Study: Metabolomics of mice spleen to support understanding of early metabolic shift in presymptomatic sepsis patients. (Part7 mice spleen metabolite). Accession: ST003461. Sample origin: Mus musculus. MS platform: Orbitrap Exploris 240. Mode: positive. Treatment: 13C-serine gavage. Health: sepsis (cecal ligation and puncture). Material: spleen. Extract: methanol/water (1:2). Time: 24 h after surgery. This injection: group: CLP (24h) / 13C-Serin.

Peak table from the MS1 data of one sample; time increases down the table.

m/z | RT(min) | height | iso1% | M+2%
652.355 | 7.45 | 2.9e6 | - | -
651.753 | 7.45 | 2.8e6 | - | -
828.307 | 7.45 | 2.5e6 | - | -
739.668 | 7.45 | 2.5e6 | - | -
814.438 | 7.45 | 2.5e6 | - | -
202.078 | 7.45 | 2.4e6 | - | -
796.682 | 7.45 | 2.1e6 | - | -
652.555 | 7.45 | 1.9e6 | - | -
900.287 | 7.45 | 1.2e6 | - | -
863.031 | 7.45 | 6.6e5 | - | -
203.086 | 7.45 | 6.3e5 | - | -
942.515 | 7.46 | 2.6e6 | - | -
566.313 | 7.46 | 2.4e6 | - | -
942.848 | 7.46 | 2.2e6 | - | -
943.182 | 7.46 | 1.4e6 | - | -
309.227 | 7.47 | 1.7e6 | - | -
963.793 | 7.49 | 1.0e6 | - | -
963.539 | 7.49 | 9.0e5 | - | -
642.364 | 7.50 | 2.9e6 | - | -
709.380 | 7.51 | 2.0e6 | - | -
709.129 | 7.51 | 2.0e6 | 56 | -
965.494 | 7.51 | 1.8e6 | 92 | -
717.114 | 7.51 | 1.7e6 | 68 | -
945.168 | 7.51 | 1.6e6 | - | -
716.862 | 7.51 | 1.5e6 | 136 | -
563.710 | 7.51 | 1.4e6 | - | -
78.238 | 7.51 | 1.3e6 | - | -
955.816 | 7.51 | 1.1e6 | - | -
945.503 | 7.51 | 1.1e6 | - | -
965.744 | 7.52 | 1.7e6 | - | -
155.107 | 7.53 | 7.1e5 | - | -
212.164 | 7.55 | 1.2e6 | - | -
236.071 | 7.56 | 1.6e6 | - | -
158.027 | 7.56 | 1.5e6 | - | -
197.151 | 7.57 | 6.1e5 | - | -
109.065 | 7.57 | 5.4e5 | - | -
151.112 | 7.57 | 3.9e5 | - | -
214.180 | 7.58 | 2.4e6 | - | -
268.188 | 7.58 | 1.0e6 | - | -
236.162 | 7.58 | 6.9e5 | - | -
179.143 | 7.58 | 3.3e5 | - | -
287.149 | 7.60 | 2.0e6 | - | -
347.170 | 7.60 | 1.1e6 | - | -
891.820 | 7.60 | 5.0e5 | 81 | -
207.138 | 7.61 | 2.5e6 | - | -
247.130 | 7.61 | 1.1e6 | - | -
417.265 | 7.61 | 4.0e5 | - | -
203.128 | 7.62 | 1.1e6 | - | -
216.196 | 7.62 | 8.3e5 | - | -
685.881 | 7.62 | 5.8e5 | - | -
225.110 | 7.62 | 4.4e5 | - | -
238.179 | 7.62 | 3.8e5 | - | -
185.117 | 7.62 | 3.5e5 | - | -
669.369 | 7.63 | 8.8e5 | - | -
461.291 | 7.63 | 8.1e5 | - | -
181.122 | 7.63 | 8.1e5 | - | -
669.119 | 7.63 | 7.0e5 | - | -
213.149 | 7.63 | 3.0e5 | - | -
505.317 | 7.64 | 8.3e5 | - | -
527.330 | 7.64 | 7.9e5 | - | -
628.854 | 7.64 | 6.5e5 | - | -
820.453 | 7.65 | 2.2e6 | - | -
205.143 | 7.65 | 1.4e6 | - | -
381.254 | 7.65 | 1.2e6 | - | -
628.604 | 7.65 | 8.2e5 | - | -
549.343 | 7.65 | 6.5e5 | - | -
592.405 | 7.65 | 5.4e5 | - | -
571.357 | 7.65 | 5.0e5 | - | -
87.044 | 7.66 | 2.4e6 | - | -
683.880 | 7.66 | 2.1e6 | - | -
683.211 | 7.66 | 1.6e6 | - | -
819.653 | 7.66 | 1.3e6 | 77 | -
241.141 | 7.66 | 6.5e5 | - | -
186.149 | 7.66 | 6.0e5 | - | -
187.133 | 7.66 | 4.6e5 | - | -
271.190 | 7.66 | 3.2e5 | - | -
137.096 | 7.66 | 2.8e5 | - | -
332.161 | 7.67 | 2.3e6 | - | -
257.222 | 7.67 | 1.2e6 | - | -
337.116 | 7.67 | 6.6e5 | - | -
144.138 | 7.67 | 6.5e5 | - | -
315.134 | 7.67 | 6.2e5 | - | -
201.148 | 7.67 | 3.5e5 | - | -
169.122 | 7.67 | 2.8e5 | - | -
163.075 | 7.68 | 8.9e5 | - | -
384.296 | 7.68 | 7.9e5 | - | -
367.269 | 7.68 | 6.7e5 | - | -
331.248 | 7.70 | 3.3e5 | - | -
259.238 | 7.71 | 1.7e6 | - | -
266.173 | 7.72 | 3.1e6 | - | -
217.122 | 7.72 | 7.8e5 | - | -
200.164 | 7.72 | 4.9e5 | - | -
299.062 | 7.73 | 1.2e6 | - | -
795.104 | 7.74 | 1.2e6 | - | -
495.224 | 7.74 | 1.1e6 | - | -
378.212 | 7.74 | 1.1e6 | - | -
596.580 | 7.74 | 7.4e5 | - | -
227.212 | 7.75 | 8.1e5 | - | -
749.418 | 7.75 | 7.5e5 | - | -
113.060 | 7.75 | 5.4e5 | - | -
199.180 | 7.75 | 4.4e5 | - | -
774.191 | 7.75 | 3.6e5 | - | -
229.180 | 7.76 | 2.4e6 | - | -
266.152 | 7.76 | 2.1e6 | 14 | -
135.080 | 7.76 | 1.8e6 | - | -
149.023 | 7.76 | 1.5e6 | - | -
298.178 | 7.76 | 1.4e6 | - | -
177.055 | 7.76 | 1.3e6 | - | -
243.195 | 7.76 | 1.3e6 | - | -
242.212 | 7.76 | 1.1e6 | - | -
107.049 | 7.76 | 9.9e5 | - | -
736.396 | 7.76 | 8.3e5 | - | -
793.040 | 7.76 | 7.7e5 | - | -
95.085 | 7.76 | 7.2e5 | - | -
792.810 | 7.76 | 6.7e5 | - | -
838.289 | 7.76 | 5.1e5 | - | -
97.101 | 7.76 | 4.4e5 | - | -
796.691 | 7.76 | 3.0e5 | - | -
762.981 | 7.77 | 1.3e6 | - | -
821.592 | 7.77 | 1.3e6 | - | -
821.671 | 7.77 | 1.2e6 | - | -
109.101 | 7.77 | 1.2e6 | - | -
889.975 | 7.77 | 9.6e5 | - | -
780.727 | 7.77 | 8.7e5 | - | -
970.973 | 7.77 | 8.5e5 | - | -
736.326 | 7.77 | 7.3e5 | - | -
762.768 | 7.77 | 7.0e5 | 69 | -
821.363 | 7.77 | 6.0e5 | - | -
821.285 | 7.77 | 5.2e5 | - | -
970.882 | 7.77 | 3.9e5 | - | -
889.725 | 7.77 | 3.6e5 | 203 | -
774.264 | 7.77 | 2.8e5 | - | -
762.909 | 7.78 | 1.4e6 | - | -
821.516 | 7.78 | 1.2e6 | - | -
763.195 | 7.78 | 9.8e5 | - | -
889.809 | 7.78 | 8.7e5 | - | -
889.892 | 7.78 | 6.4e5 | 86 | -
712.250 | 7.78 | 6.1e5 | - | -
858.797 | 7.78 | 5.8e5 | - | -
241.178 | 7.78 | 4.3e5 | - | -
763.051 | 7.79 | 1.0e6 | - | -
821.747 | 7.79 | 8.5e5 | - | -
821.439 | 7.79 | 7.7e5 | - | -
762.838 | 7.79 | 7.2e5 | - | -
195.138 | 7.79 | 3.8e5 | - | -
346.222 | 7.80 | 7.3e5 | - | -
712.182 | 7.80 | 5.4e5 | - | -
191.164 | 7.82 | 5.7e5 | - | -
448.218 | 7.83 | 2.0e6 | - | -
225.043 | 7.83 | 1.5e6 | - | -
264.055 | 7.83 | 8.1e5 | - | -
353.232 | 7.83 | 3.5e5 | - | -
183.138 | 7.83 | 3.4e5 | - | -
170.154 | 7.84 | 7.4e5 | - | -
215.164 | 7.84 | 4.4e5 | - | -
265.104 | 7.85 | 9.4e5 | - | -
308.171 | 7.85 | 6.0e5 | - | -
237.157 | 7.85 | 5.9e5 | - | -
237.146 | 7.85 | 4.7e5 | - | -
201.149 | 7.85 | 3.0e5 | - | -
442.338 | 7.86 | 4.8e5 | - | -
102.091 | 7.86 | 3.7e5 | - | -
132.958 | 7.88 | 2.2e6 | - | -
174.992 | 7.88 | 1.5e6 | - | -
534.254 | 7.88 | 1.0e6 | - | -
350.987 | 7.88 | 7.5e5 | - | -
348.990 | 7.88 | 6.4e5 | - | -
254.994 | 7.88 | 5.1e5 | - | -
98.984 | 7.88 | 4.7e5 | - | -
831.038 | 7.89 | 8.0e5 | - | -
244.206 | 7.89 | 4.0e5 | - | -
376.259 | 7.90 | 1.3e6 | - | -
831.139 | 7.90 | 8.9e5 | - | -
923.600 | 7.90 | 6.3e5 | - | -
923.375 | 7.90 | 6.1e5 | - | -
755.581 | 7.90 | 3.9e5 | - | -
831.240 | 7.91 | 7.3e5 | - | -
755.764 | 7.91 | 7.2e5 | - | -
831.339 | 7.91 | 7.0e5 | - | -
755.856 | 7.91 | 6.6e5 | - | -
755.672 | 7.91 | 5.3e5 | - | -
923.487 | 7.91 | 5.1e5 | - | -
308.186 | 7.91 | 4.8e5 | - | -
755.945 | 7.91 | 3.9e5 | - | -
923.927 | 7.91 | 3.1e5 | - | -
899.141 | 7.91 | 2.9e5 | - | -
923.820 | 7.91 | 2.8e5 | - | -
755.491 | 7.91 | 2.8e5 | - | -
202.180 | 7.93 | 6.8e5 | - | -
830.938 | 7.93 | 4.7e5 | 150 | -
197.154 | 7.93 | 3.5e5 | - | -
809.327 | 7.93 | 3.4e5 | - | -
242.212 | 7.94 | 5.2e5 | - | -
831.538 | 7.94 | 4.6e5 | - | -
620.291 | 7.95 | 8.2e5 | - | -
361.327 | 7.95 | 6.4e5 | - | -
225.149 | 7.97 | 1.5e6 | - | -
396.274 | 7.97 | 3.2e5 | - | -
277.179 | 7.97 | 3.1e5 | - | -
177.127 | 7.97 | 3.0e5 | - | -
